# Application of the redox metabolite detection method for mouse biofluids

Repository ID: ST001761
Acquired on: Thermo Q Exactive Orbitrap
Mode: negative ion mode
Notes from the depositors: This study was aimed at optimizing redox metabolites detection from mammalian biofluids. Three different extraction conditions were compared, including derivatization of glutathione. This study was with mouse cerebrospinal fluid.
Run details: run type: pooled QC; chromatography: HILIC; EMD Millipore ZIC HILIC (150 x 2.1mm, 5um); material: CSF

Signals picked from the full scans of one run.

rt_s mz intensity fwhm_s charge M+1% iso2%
5 116.929 6.9e5 8 - - -
15 91.022 9.3e5 6 - - -
21 91.022 9.8e5 14 - - -
26 135.971 9.0e5 11 - - -
33 94.981 2.4e6 11 - - -
36 135.971 9.9e5 11 - - -
39 91.022 1.0e6 8 - - -
48 135.971 9.0e5 8 - - -
53 91.022 9.3e5 11 - - -
61 143.108 7.6e5 51 - - -
64 135.971 9.9e5 17 - - -
71 135.971 9.9e5 14 - - -
77 91.022 9.4e5 14 - - -
83 94.981 2.6e6 26 - - -
110 298.943 7.1e6 8 1 4 4
113 94.981 2.7e6 32 - - -
115 422.996 1.5e7 9 1 18 8
115 379.007 1.4e7 9 1 17 9
115 153.997 3.9e6 11 1 6 4
115 226.018 3.5e6 9 1 10 4
115 333.014 2.6e6 9 1 15 7
115 350.976 2.5e6 9 1 13 8
115 318.998 2.2e6 9 1 14 16
115 242.013 1.6e6 9 1 9 4
115 374.245 1.2e6 12 1 22 3
115 306.985 1.2e6 9 1 11 9
115 135.971 1.1e6 24 - - -
115 832.988 7.3e5 8 1 34 22
116 408.981 8.3e6 9 1 17 8
116 364.991 8.3e6 9 1 16 9
116 227.997 7.6e5 9 1 10 4
116 212.002 1.9e6 11 1 9 4
128 171.139 4.4e6 12 1 12 -
128 143.108 1.3e6 42 - - -
128 165.041 9.3e5 12 1 4 7
133 143.108 1.2e6 6 - - -
136 94.981 2.8e6 27 - - -
140 91.022 9.8e5 23 - - -
146 155.986 7.2e6 6 1 7 34
146 120.999 3.0e6 21 - - -
146 515.981 2.5e6 5 1 20 8
146 192.013 2.3e6 8 1 9 -
146 115.076 1.6e6 6 1 5 -
146 503.981 1.4e6 6 1 23 8
146 199.976 1.3e6 6 1 7 31
146 236.002 1.1e6 6 1 12 4
146 135.971 1.1e6 39 - - -
146 125.988 9.1e5 6 1 7 37
146 206.004 6.5e5 8 - - -
146 381.001 6.5e5 6 1 21 10
146 161.036 6.4e5 6 1 9 -
148 135.056 8.6e6 6 1 7 -
148 121.041 8.5e5 6 1 5 -
149 298.943 1.1e6 3 - - -
155 381.981 5.2e6 14 1 14 9
157 182.987 1.4e6 15 1 6 5
161 185.009 8.9e5 15 1 9 -
166 94.981 2.7e6 8 - - -
167 170.001 1.1e6 15 - - -
169 91.022 1.2e6 14 1 2 -
175 193.008 4.5e6 113 - - -
175 138.020 7.2e5 9 - - -
181 178.992 2.3e7 72 - - -
181 157.014 1.5e7 15 1 6 1
181 222.982 5.7e6 50 - - -
181 446.972 3.6e6 47 - - -
181 180.988 1.0e6 72 1 9 -
184 290.979 6.6e5 17 - - -
187 179.995 1.7e6 73 - - -
188 381.970 3.9e6 17 1 14 8
189 148.994 1.2e7 78 1 7 -
189 120.999 4.2e6 55 - - -
189 459.912 9.9e5 21 - - -
189 147.020 8.2e5 54 - - -
189 447.975 6.5e5 47 - - -
190 110.991 9.2e5 6 - - -
192 122.991 8.8e5 8 - - -
193 458.909 5.7e6 21 - - -
193 460.904 9.3e5 22 - - -
193 274.984 2.1e6 17 1 13 -
193 367.971 6.9e5 15 - - -
195 107.991 1.2e6 7 - - -
196 365.975 8.5e6 15 1 15 2
196 187.025 2.4e6 16 1 7 -
196 124.994 8.9e5 7 - - -
198 410.960 4.7e6 15 1 15 8
198 319.969 1.2e6 16 - - -
198 135.971 7.8e5 39 - - -
201 107.991 2.3e6 6 - - -
202 110.991 4.4e6 9 - - -
202 170.009 2.1e6 19 - - -
205 426.937 7.8e7 22 1 16 12
205 338.958 1.9e6 22 - - -
207 186.957 3.5e6 21 1 7 -
207 136.004 8.6e5 24 - - -
207 123.009 7.6e5 22 - - -
208 184.961 3.8e7 25 - - -
208 154.963 1.5e7 25 - - -
208 126.968 5.8e6 25 1 6 10
208 156.959 1.3e6 25 - - -
208 289.954 1.3e6 19 - - -
208 142.963 1.0e6 22 - - -
208 230.947 8.6e5 24 - - -
209 110.991 7.1e6 7 - - -
209 292.964 3.5e6 23 - - -
209 429.936 1.6e6 23 - - -
209 382.948 8.1e5 20 - - -
209 291.957 6.9e5 20 - - -
211 228.951 8.0e6 12 - - -
211 185.964 2.5e6 25 - - -
211 155.966 1.1e6 25 - - -
214 143.108 7.6e5 49 - - -
215 822.913 1.1e6 15 - - -
217 155.992 1.6e6 7 - - -
220 153.992 3.6e6 19 - - -
221 394.930 1.0e6 8 - - -
221 185.009 3.5e6 22 1 10 -
221 258.997 8.8e5 6 - - -
223 235.977 6.4e5 7 - - -
224 140.982 6.5e6 10 1 10 -
224 812.922 1.6e6 21 - - -
226 416.947 1.1e6 19 - - -
227 258.998 1.3e6 6 - - -
229 153.988 8.2e5 15 - - -
229 257.875 7.4e5 7 - - -
230 110.991 2.6e7 15 - - -
230 258.091 1.5e6 8 - - -
230 229.975 1.5e6 4 - - -
230 258.997 1.4e6 6 - - -
230 394.923 1.1e6 12 - - -
230 233.986 9.1e5 19 - - -
230 94.996 7.9e5 13 - - -
230 395.173 7.1e5 3 - - -
231 168.984 2.4e6 32 - - -
231 138.991 1.8e6 13 - - -
231 277.995 1.6e6 28 - - -
231 794.938 1.5e6 13 - - -
231 109.983 6.9e5 9 - - -
233 257.873 1.7e6 13 - - -
233 262.977 9.4e5 23 - - -
233 394.756 8.0e5 4 - - -
234 305.978 1.0e6 20 - - -
234 91.022 9.1e5 15 - - -
234 261.990 8.8e5 15 - - -
234 258.016 8.1e5 4 - - -
236 257.955 1.8e6 9 - - -
236 188.984 1.8e6 10 - - -
236 94.996 1.7e6 18 - - -
236 206.990 1.4e6 7 - - -
236 258.020 1.3e6 10 - - -
236 257.947 1.1e6 6 - - -
237 110.991 3.3e7 7 - - -
237 231.982 2.4e7 28 1 14 5
237 124.994 6.9e6 29 - - -
237 230.981 6.6e6 28 - - -
237 261.973 4.6e6 25 - - -
237 106.996 2.6e6 22 - - -
237 202.987 2.1e6 23 - - -
237 174.002 2.0e6 25 - - -
237 184.023 2.0e6 23 - - -
237 185.969 2.0e6 31 - - -
237 205.974 1.9e6 35 - - -
237 168.046 1.6e6 28 - - -
237 212.018 1.5e6 29 - - -
237 82.996 1.5e6 23 - - -
237 262.988 1.5e6 4 - - -
237 207.982 1.4e6 10 - - -
237 353.974 1.2e6 4 - - -
239 394.965 1.1e9 34 1 16 8
239 306.985 1.6e8 32 1 12 9
239 153.997 1.1e8 35 1 6 4
239 151.981 3.3e6 32 - - -
239 794.939 3.1e6 18 - - -
239 139.985 3.0e6 29 - - -
239 301.011 1.9e6 4 - - -
239 197.977 1.8e6 26 - - -
239 321.985 1.7e6 10 - - -
239 234.969 1.6e6 19 - - -
239 98.743 1.6e6 41 - - -
239 159.985 1.6e6 16 - - -
239 228.008 1.6e6 10 - - -
239 176.984 1.5e6 13 - - -
239 173.007 1.5e6 23 - - -
239 259.963 1.4e6 7 - - -
239 141.985 1.4e6 10 - - -
240 259.966 9.9e5 6 - - -
240 352.971 5.3e6 26 - - -
240 228.979 3.1e6 22 - - -
240 229.959 2.8e6 12 - - -
240 226.009 2.3e6 9 - - -
240 261.996 2.2e6 18 - - -
240 258.091 2.1e6 9 - - -
240 123.999 1.6e6 29 - - -
240 257.934 1.5e6 7 - - -
240 234.985 1.1e6 9 - - -
240 395.174 8.7e5 4 - - -
242 394.938 6.4e6 34 - - -
242 305.970 3.7e6 23 - - -
242 201.992 3.4e6 25 - - -
242 201.021 2.5e6 29 - - -
